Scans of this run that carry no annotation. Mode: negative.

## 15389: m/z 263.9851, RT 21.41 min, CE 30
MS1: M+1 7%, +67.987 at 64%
| m/z | rel. int. |
|---|---|
| 61.9872 | 4 |
| 128.0092 | 100 |
| 195.9970 | 4 |

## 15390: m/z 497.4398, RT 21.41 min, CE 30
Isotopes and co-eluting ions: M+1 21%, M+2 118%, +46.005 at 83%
| m/z | rel. int. |
|---|---|
| 57.9502 | 11 |
| 74.0787 | 11 |
| 91.0209 | 70 |
| 110.9869 | 10 |
| 142.8815 | 11 |
| 159.1764 | 10 |
| 257.0637 | 9 |
| 328.9091 | 9 |
| 331.2708 | 11 |
| 481.4083 | 100 |

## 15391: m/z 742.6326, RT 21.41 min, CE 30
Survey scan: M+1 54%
| m/z | rel. int. |
|---|---|
| 61.9873 | 100 |
| 89.8694 | 4 |
| 112.0025 | 5 |
| 155.9027 | 5 |
| 215.9885 | 6 |
| 218.0873 | 6 |
| 304.1980 | 5 |
| 319.2024 | 5 |
| 349.9309 | 5 |
| 383.1329 | 5 |
| 398.0887 | 5 |
| 473.9305 | 6 |
| 571.0551 | 5 |
| 690.3842 | 7 |

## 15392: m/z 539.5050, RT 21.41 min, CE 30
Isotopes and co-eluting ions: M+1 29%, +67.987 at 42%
| m/z | rel. int. |
|---|---|
| 56.9189 | 9 |
| 59.0128 | 12 |
| 64.0755 | 10 |
| 72.9920 | 11 |
| 75.0077 | 13 |
| 76.9243 | 10 |
| 91.0209 | 45 |
| 481.4330 | 14 |
| 523.4558 | 40 |
| 539.5056 | 100 |

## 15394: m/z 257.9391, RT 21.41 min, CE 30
| m/z | rel. int. |
|---|---|
| 54.9662 | 1 |
| 68.0715 | 1 |
| 128.0091 | 15 |
| 158.1212 | 1 |
| 171.9557 | 3 |
| 227.1345 | 1 |
| 257.9390 | 100 |

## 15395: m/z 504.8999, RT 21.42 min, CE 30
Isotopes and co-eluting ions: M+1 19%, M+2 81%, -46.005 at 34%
| m/z | rel. int. |
|---|---|
| 114.0808 | 78 |
| 128.0097 | 69 |
| 303.7655 | 80 |
| 390.0771 | 89 |
| 425.4122 | 77 |
| 484.9545 | 100 |

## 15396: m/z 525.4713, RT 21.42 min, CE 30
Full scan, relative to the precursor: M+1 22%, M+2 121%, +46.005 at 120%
| m/z | rel. int. |
|---|---|
| 59.0126 | 10 |
| 74.9897 | 10 |
| 91.0210 | 100 |
| 128.0860 | 8 |
| 216.7707 | 8 |
| 239.8206 | 11 |
| 304.8700 | 9 |
| 335.3502 | 8 |
| 344.9452 | 8 |
| 430.4365 | 10 |
| 509.4397 | 88 |

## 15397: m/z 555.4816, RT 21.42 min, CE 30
| m/z | rel. int. |
|---|---|
| 65.9040 | 9 |
| 89.9153 | 10 |
| 91.0209 | 100 |
| 93.0166 | 89 |
| 203.9079 | 10 |
| 204.7962 | 9 |
| 286.9773 | 9 |
| 308.1120 | 9 |
| 312.3467 | 14 |
| 463.4504 | 70 |
| 474.9733 | 10 |
| 535.4929 | 25 |

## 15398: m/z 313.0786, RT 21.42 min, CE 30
| m/z | rel. int. |
|---|---|
| 59.0128 | 26 |
| 65.9431 | 10 |
| 75.9730 | 10 |
| 75.9851 | 12 |
| 91.0210 | 100 |
| 153.1492 | 11 |
| 280.9174 | 27 |

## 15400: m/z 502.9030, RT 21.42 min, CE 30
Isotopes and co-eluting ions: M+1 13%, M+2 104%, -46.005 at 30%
| m/z | rel. int. |
|---|---|
| 51.0038 | 72 |
| 53.0756 | 66 |
| 53.9963 | 72 |
| 56.9383 | 68 |
| 73.8750 | 73 |
| 78.1001 | 66 |
| 104.9748 | 64 |
| 152.0390 | 100 |
| 168.1674 | 71 |
| 294.9552 | 76 |
| 321.3051 | 77 |
| 380.7171 | 77 |
| 384.8092 | 67 |
| 414.1659 | 76 |
| 440.0395 | 85 |
| 462.2726 | 78 |

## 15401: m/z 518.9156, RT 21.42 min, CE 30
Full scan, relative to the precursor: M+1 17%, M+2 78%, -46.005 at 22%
| m/z | rel. int. |
|---|---|
| 62.9139 | 81 |
| 119.1131 | 82 |
| 162.1531 | 84 |
| 215.2105 | 100 |
| 300.7699 | 82 |
| 322.9721 | 87 |
| 420.9603 | 93 |
| 428.6762 | 88 |
| 479.0791 | 89 |

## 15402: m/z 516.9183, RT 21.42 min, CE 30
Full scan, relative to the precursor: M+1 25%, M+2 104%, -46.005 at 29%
| m/z | rel. int. |
|---|---|
| 66.8944 | 8 |
| 71.9828 | 8 |
| 88.9947 | 8 |
| 113.0116 | 8 |
| 210.9992 | 100 |
| 239.2706 | 9 |
| 288.8488 | 11 |
| 354.3158 | 8 |
| 355.9639 | 10 |
| 506.1688 | 10 |

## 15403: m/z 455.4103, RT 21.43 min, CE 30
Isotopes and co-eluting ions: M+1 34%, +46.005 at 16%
| m/z | rel. int. |
|---|---|
| 59.0128 | 14 |
| 85.0285 | 10 |
| 91.0211 | 11 |
| 111.0958 | 6 |
| 283.2789 | 7 |
| 299.8651 | 6 |
| 325.1859 | 8 |
| 352.2874 | 6 |
| 439.3627 | 10 |
| 455.4104 | 100 |

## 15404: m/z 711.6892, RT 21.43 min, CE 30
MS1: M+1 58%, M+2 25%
| m/z | rel. int. |
|---|---|
| 76.9318 | 75 |
| 201.7881 | 80 |
| 289.2678 | 100 |
| 313.8324 | 86 |
| 389.7411 | 94 |
| 422.1244 | 76 |
| 445.1178 | 99 |
| 473.9354 | 95 |
| 530.1710 | 93 |

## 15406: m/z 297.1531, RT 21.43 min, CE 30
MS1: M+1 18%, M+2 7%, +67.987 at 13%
| m/z | rel. int. |
|---|---|
| 92.9269 | 1 |
| 102.9556 | 1 |
| 211.0066 | 7 |
| 211.0190 | 1 |
| 232.9243 | 1 |
| 281.0152 | 1 |
| 292.1341 | 1 |
| 297.1529 | 100 |

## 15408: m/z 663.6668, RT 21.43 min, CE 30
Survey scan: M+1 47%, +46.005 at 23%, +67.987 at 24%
| m/z | rel. int. |
|---|---|
| 56.0581 | 10 |
| 59.0127 | 100 |
| 88.0751 | 10 |
| 377.0148 | 11 |
| 413.2046 | 11 |
| 619.6402 | 15 |
| 633.6556 | 32 |
| 663.6697 | 55 |

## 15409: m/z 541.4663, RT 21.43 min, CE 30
| m/z | rel. int. |
|---|---|
| 91.0210 | 100 |
| 93.0005 | 9 |
| 93.0167 | 20 |
| 136.8179 | 10 |
| 162.1756 | 13 |
| 449.4358 | 70 |
| 511.9196 | 12 |

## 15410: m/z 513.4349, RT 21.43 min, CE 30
| m/z | rel. int. |
|---|---|
| 53.9904 | 9 |
| 53.9920 | 11 |
| 72.1037 | 10 |
| 91.0209 | 100 |
| 93.0165 | 15 |
| 224.8818 | 11 |
| 263.9446 | 13 |
| 319.2096 | 12 |
| 327.3752 | 12 |
| 335.8318 | 12 |
| 421.4059 | 52 |

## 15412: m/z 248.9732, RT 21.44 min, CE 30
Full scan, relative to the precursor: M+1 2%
| m/z | rel. int. |
|---|---|
| 112.9846 | 4 |
| 248.9731 | 100 |

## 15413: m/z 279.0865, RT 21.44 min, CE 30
| m/z | rel. int. |
|---|---|
| 63.0117 | 2 |
| 75.0076 | 2 |
| 103.8938 | 2 |
| 128.0092 | 100 |
| 215.1149 | 8 |
| 232.9252 | 5 |
| 243.1096 | 8 |

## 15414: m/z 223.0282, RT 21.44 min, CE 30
| m/z | rel. int. |
|---|---|
| 64.0728 | 2 |
| 72.9805 | 2 |
| 87.0024 | 4 |
| 139.0061 | 5 |
| 155.0011 | 3 |
| 162.1712 | 2 |
| 173.1160 | 2 |
| 181.8905 | 2 |
| 206.1431 | 2 |
| 223.0280 | 100 |

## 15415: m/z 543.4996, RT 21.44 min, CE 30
| m/z | rel. int. |
|---|---|
| 77.9455 | 78 |
| 94.0008 | 83 |
| 118.0781 | 93 |
| 353.0689 | 85 |
| 525.2622 | 100 |

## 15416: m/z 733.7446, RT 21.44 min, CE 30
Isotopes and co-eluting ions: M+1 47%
| m/z | rel. int. |
|---|---|
| 59.0128 | 100 |
| 91.0211 | 17 |
| 135.0542 | 18 |
| 187.9874 | 25 |
| 221.0867 | 20 |
| 278.0285 | 23 |
| 320.0614 | 20 |
| 474.7288 | 24 |
| 733.7458 | 40 |

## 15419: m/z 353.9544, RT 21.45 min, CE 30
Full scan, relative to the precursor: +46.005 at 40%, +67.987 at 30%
| m/z | rel. int. |
|---|---|
| 106.9853 | 13 |
| 198.0150 | 3 |
| 217.9792 | 100 |
| 263.7632 | 3 |
| 285.9674 | 7 |

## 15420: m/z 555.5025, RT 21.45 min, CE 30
| m/z | rel. int. |
|---|---|
| 91.0210 | 43 |
| 93.0166 | 49 |
| 122.0035 | 5 |
| 144.9340 | 5 |
| 153.0101 | 6 |
| 164.1453 | 5 |
| 268.2321 | 6 |
| 310.9868 | 6 |
| 345.8109 | 5 |
| 354.8665 | 5 |
| 388.0781 | 6 |
| 463.4529 | 40 |
| 535.4921 | 8 |
| 555.4977 | 100 |

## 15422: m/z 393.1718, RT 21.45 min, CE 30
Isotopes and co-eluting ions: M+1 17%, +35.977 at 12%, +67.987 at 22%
| m/z | rel. int. |
|---|---|
| 50.8972 | 3 |
| 53.9778 | 4 |
| 65.8960 | 4 |
| 120.0714 | 5 |
| 137.8790 | 4 |
| 147.8177 | 4 |
| 198.8814 | 5 |
| 290.1113 | 5 |
| 325.1843 | 100 |
| 333.1160 | 4 |

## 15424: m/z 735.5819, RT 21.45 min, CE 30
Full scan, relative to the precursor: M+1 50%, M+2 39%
| m/z | rel. int. |
|---|---|
| 59.0128 | 29 |
| 91.0210 | 31 |
| 112.9844 | 19 |
| 164.1386 | 19 |
| 201.9131 | 18 |
| 213.9733 | 100 |
| 406.1786 | 20 |
| 430.0635 | 22 |

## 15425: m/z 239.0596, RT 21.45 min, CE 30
| m/z | rel. int. |
|---|---|
| 57.0466 | 2 |
| 60.0539 | 3 |
| 91.0210 | 7 |
| 102.9557 | 39 |
| 112.9847 | 5 |
| 181.9941 | 2 |
| 195.0206 | 3 |
| 195.1388 | 17 |
| 209.8093 | 2 |
| 223.0281 | 100 |

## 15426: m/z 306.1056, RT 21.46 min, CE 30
| m/z | rel. int. |
|---|---|
| 57.0461 | 6 |
| 61.9873 | 100 |
| 102.9557 | 20 |
| 153.0891 | 6 |
| 192.7898 | 6 |
| 194.1521 | 6 |
| 271.1706 | 6 |
| 300.7308 | 7 |

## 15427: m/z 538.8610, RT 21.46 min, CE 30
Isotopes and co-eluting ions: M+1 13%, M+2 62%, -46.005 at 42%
| m/z | rel. int. |
|---|---|
| 59.0127 | 100 |
| 77.0137 | 19 |
| 91.0210 | 75 |
| 101.8863 | 19 |
| 111.8946 | 22 |
| 133.1691 | 20 |
| 163.9583 | 20 |
| 203.0084 | 19 |
| 353.1909 | 19 |
| 400.0786 | 19 |
| 429.4732 | 18 |
| 432.4016 | 18 |
| 508.5182 | 52 |
| 523.4550 | 29 |

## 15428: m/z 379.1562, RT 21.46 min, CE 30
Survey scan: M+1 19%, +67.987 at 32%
| m/z | rel. int. |
|---|---|
| 70.9448 | 3 |
| 124.8550 | 3 |
| 162.1542 | 4 |
| 174.9553 | 32 |
| 175.9534 | 4 |
| 307.1368 | 3 |
| 311.1687 | 100 |
| 328.8549 | 3 |
| 373.7127 | 3 |

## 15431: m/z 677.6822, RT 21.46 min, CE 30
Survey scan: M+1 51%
| m/z | rel. int. |
|---|---|
| 59.0127 | 100 |
| 64.0513 | 8 |
| 91.0211 | 15 |
| 151.9291 | 8 |
| 165.0840 | 8 |
| 265.1187 | 8 |
| 332.4016 | 8 |
| 490.0510 | 8 |
| 647.6709 | 32 |
| 670.8344 | 9 |
| 677.6852 | 41 |

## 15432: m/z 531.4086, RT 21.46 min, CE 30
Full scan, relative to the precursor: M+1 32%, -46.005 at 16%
| m/z | rel. int. |
|---|---|
| 125.1272 | 83 |
| 148.8164 | 100 |
| 241.1711 | 86 |
| 251.2109 | 77 |
| 315.2254 | 95 |
| 364.0004 | 95 |

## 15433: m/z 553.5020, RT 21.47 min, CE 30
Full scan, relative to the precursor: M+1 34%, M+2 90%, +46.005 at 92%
| m/z | rel. int. |
|---|---|
| 63.8957 | 8 |
| 74.0029 | 8 |
| 91.0210 | 100 |
| 97.8604 | 7 |
| 119.0846 | 8 |
| 217.8948 | 8 |
| 413.2256 | 10 |
| 429.6700 | 9 |
| 537.4710 | 75 |

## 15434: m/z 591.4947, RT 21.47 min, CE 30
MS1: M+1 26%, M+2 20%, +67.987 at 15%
| m/z | rel. int. |
|---|---|
| 53.9329 | 46 |
| 62.0903 | 41 |
| 63.0784 | 48 |
| 119.9280 | 40 |
| 155.0526 | 47 |
| 202.7595 | 45 |
| 250.1588 | 43 |
| 254.8118 | 53 |
| 307.9844 | 44 |
| 430.8904 | 39 |
| 467.1312 | 48 |
| 498.8921 | 53 |
| 523.5093 | 100 |
| 572.0607 | 46 |
| 577.5643 | 45 |

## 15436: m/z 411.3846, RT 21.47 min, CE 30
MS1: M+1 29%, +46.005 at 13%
| m/z | rel. int. |
|---|---|
| 51.9870 | 4 |
| 59.0127 | 28 |
| 176.9791 | 4 |
| 212.2411 | 32 |
| 293.8832 | 4 |
| 365.3777 | 10 |
| 373.7505 | 4 |
| 381.3749 | 26 |
| 411.3843 | 100 |

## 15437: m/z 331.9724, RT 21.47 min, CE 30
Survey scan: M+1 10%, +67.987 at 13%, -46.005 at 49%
| m/z | rel. int. |
|---|---|
| 61.9870 | 4 |
| 100.9324 | 4 |
| 106.9854 | 4 |
| 112.9845 | 9 |
| 123.0474 | 4 |
| 128.0092 | 100 |
| 139.0811 | 4 |
| 143.1791 | 3 |
| 162.1718 | 4 |
| 195.9967 | 6 |
| 217.9792 | 30 |
| 288.1058 | 5 |
| 289.3229 | 5 |

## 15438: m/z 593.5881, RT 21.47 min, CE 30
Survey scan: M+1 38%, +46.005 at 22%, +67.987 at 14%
| m/z | rel. int. |
|---|---|
| 51.0177 | 8 |
| 59.0127 | 74 |
| 91.0209 | 18 |
| 199.7920 | 7 |
| 210.8124 | 100 |
| 284.3004 | 8 |
| 563.5781 | 22 |
| 593.5879 | 69 |

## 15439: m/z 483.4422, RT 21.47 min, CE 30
| m/z | rel. int. |
|---|---|
| 59.0128 | 22 |
| 72.9921 | 8 |
| 89.9215 | 8 |
| 91.0210 | 18 |
| 279.9499 | 8 |
| 387.2114 | 8 |
| 409.7802 | 7 |
| 467.3925 | 24 |
| 469.2655 | 8 |
| 481.9243 | 6 |
| 483.4424 | 100 |

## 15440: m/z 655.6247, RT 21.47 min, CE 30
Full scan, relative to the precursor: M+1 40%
| m/z | rel. int. |
|---|---|
| 65.9926 | 93 |
| 74.9546 | 79 |
| 91.0209 | 99 |
| 239.8770 | 88 |
| 299.1529 | 84 |
| 381.0119 | 94 |
| 578.7089 | 96 |
| 605.0532 | 100 |
| 632.1498 | 92 |

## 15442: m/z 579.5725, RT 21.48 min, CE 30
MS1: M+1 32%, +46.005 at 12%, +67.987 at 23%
| m/z | rel. int. |
|---|---|
| 59.0127 | 57 |
| 91.0210 | 22 |
| 121.8487 | 8 |
| 122.1520 | 8 |
| 128.8582 | 11 |
| 191.0698 | 10 |
| 196.8288 | 10 |
| 213.0906 | 22 |
| 213.1034 | 42 |
| 265.0786 | 9 |
| 275.2577 | 9 |
| 277.2493 | 9 |
| 297.2339 | 9 |
| 337.7786 | 9 |
| 340.1708 | 9 |
| 358.3511 | 9 |
| 511.4720 | 18 |
| 549.5621 | 18 |
| 579.5719 | 100 |

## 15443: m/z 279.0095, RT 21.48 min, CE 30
| m/z | rel. int. |
|---|---|
| 61.9900 | 3 |
| 90.9682 | 2 |
| 109.9626 | 2 |
| 115.0504 | 2 |
| 124.0767 | 2 |
| 128.0092 | 100 |
| 159.1239 | 2 |
| 210.2401 | 32 |
| 210.2523 | 7 |
| 215.1147 | 8 |
| 232.9245 | 4 |
| 236.9153 | 4 |
| 243.1100 | 7 |
| 272.7768 | 2 |

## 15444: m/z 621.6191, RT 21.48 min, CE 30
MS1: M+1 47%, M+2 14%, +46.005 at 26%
| m/z | rel. int. |
|---|---|
| 59.0127 | 66 |
| 91.0211 | 21 |
| 210.7880 | 100 |
| 455.1049 | 8 |
| 591.6069 | 9 |
| 621.6198 | 50 |

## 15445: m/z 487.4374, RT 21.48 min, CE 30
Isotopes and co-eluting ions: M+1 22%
| m/z | rel. int. |
|---|---|
| 50.0361 | 75 |
| 124.1502 | 73 |
| 151.1824 | 91 |
| 154.1467 | 77 |
| 388.7975 | 95 |
| 425.7238 | 95 |
| 461.3527 | 100 |

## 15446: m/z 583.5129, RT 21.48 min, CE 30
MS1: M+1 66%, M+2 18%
| m/z | rel. int. |
|---|---|
| 62.9418 | 10 |
| 67.9555 | 10 |
| 74.9901 | 16 |
| 91.0211 | 100 |
| 93.0165 | 67 |
| 101.0496 | 11 |
| 108.0447 | 11 |
| 124.9115 | 13 |
| 149.9816 | 14 |
| 188.1271 | 12 |
| 192.8943 | 14 |
| 258.1740 | 14 |
| 315.8047 | 14 |
| 461.4508 | 12 |
| 468.2733 | 11 |
| 468.4464 | 15 |
| 491.4841 | 55 |

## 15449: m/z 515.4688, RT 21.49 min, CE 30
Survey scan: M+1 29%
| m/z | rel. int. |
|---|---|
| 162.1559 | 74 |
| 274.2278 | 74 |
| 311.1693 | 95 |
| 381.2442 | 100 |
| 425.1958 | 71 |

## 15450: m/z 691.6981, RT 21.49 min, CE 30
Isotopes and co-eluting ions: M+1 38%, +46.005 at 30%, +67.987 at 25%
| m/z | rel. int. |
|---|---|
| 57.9985 | 17 |
| 59.0127 | 100 |
| 60.9292 | 16 |
| 61.9875 | 26 |
| 63.0223 | 20 |
| 91.0212 | 28 |
| 130.0172 | 17 |
| 145.0671 | 21 |
| 162.1578 | 22 |
| 280.8549 | 19 |
| 281.2267 | 17 |
| 321.7995 | 18 |
| 445.4038 | 22 |
| 497.8537 | 25 |
| 620.6348 | 26 |
| 661.6849 | 21 |
| 664.0824 | 23 |
| 691.6968 | 55 |

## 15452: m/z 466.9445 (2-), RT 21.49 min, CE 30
| m/z | rel. int. |
|---|---|
| 87.0440 | 25 |
| 89.7128 | 9 |
| 104.2367 | 11 |
| 113.3348 | 11 |
| 116.6831 | 11 |
| 133.5049 | 10 |
| 138.2990 | 12 |
| 182.9732 | 10 |
| 210.8889 | 14 |
| 210.9068 | 44 |
| 210.9267 | 21 |
| 214.5647 | 17 |
| 214.5754 | 31 |
| 214.5853 | 18 |
| 217.7976 | 10 |
| 302.5911 | 14 |
| 302.6076 | 15 |
| 304.0938 | 11 |
| 309.9151 | 12 |
| 423.4211 | 100 |
| 437.4357 | 80 |
| 620.8365 | 12 |
| 722.3954 | 12 |

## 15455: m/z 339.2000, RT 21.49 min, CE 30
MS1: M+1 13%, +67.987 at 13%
| m/z | rel. int. |
|---|---|
| 50.0145 | 2 |
| 82.0292 | 1 |
| 128.0092 | 3 |
| 212.9649 | 8 |
| 261.2947 | 1 |
| 322.1114 | 2 |
| 336.3340 | 1 |
| 339.1998 | 100 |

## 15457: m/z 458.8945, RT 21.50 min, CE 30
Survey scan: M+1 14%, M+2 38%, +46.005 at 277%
| m/z | rel. int. |
|---|---|
| 61.9927 | 100 |
| 69.9343 | 81 |
| 76.9870 | 83 |
| 83.9469 | 78 |
| 87.8952 | 88 |
| 100.0264 | 78 |
| 111.0283 | 79 |
| 117.9383 | 85 |
| 127.1195 | 71 |
| 215.8727 | 75 |

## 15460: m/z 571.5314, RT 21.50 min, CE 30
| m/z | rel. int. |
|---|---|
| 73.2895 | 20 |
| 91.0209 | 34 |
| 91.8528 | 19 |
| 113.8069 | 23 |
| 144.5900 | 25 |
| 150.3196 | 19 |
| 204.9344 | 23 |
| 221.4470 | 20 |
| 302.6032 | 100 |
| 336.3936 | 19 |
| 379.5381 | 21 |

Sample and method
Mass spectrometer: Thermo Q Exactive HF-X Orbitrap
Study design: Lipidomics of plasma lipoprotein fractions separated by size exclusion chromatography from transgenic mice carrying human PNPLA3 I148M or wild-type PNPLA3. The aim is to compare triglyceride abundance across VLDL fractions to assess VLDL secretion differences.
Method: reversed phase C30, polarity switching
Run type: pooled QC
Sample: sample source: Plasma VLDL Fraction; sec fraction: QC Pool; material: Blood (plasma)
Title: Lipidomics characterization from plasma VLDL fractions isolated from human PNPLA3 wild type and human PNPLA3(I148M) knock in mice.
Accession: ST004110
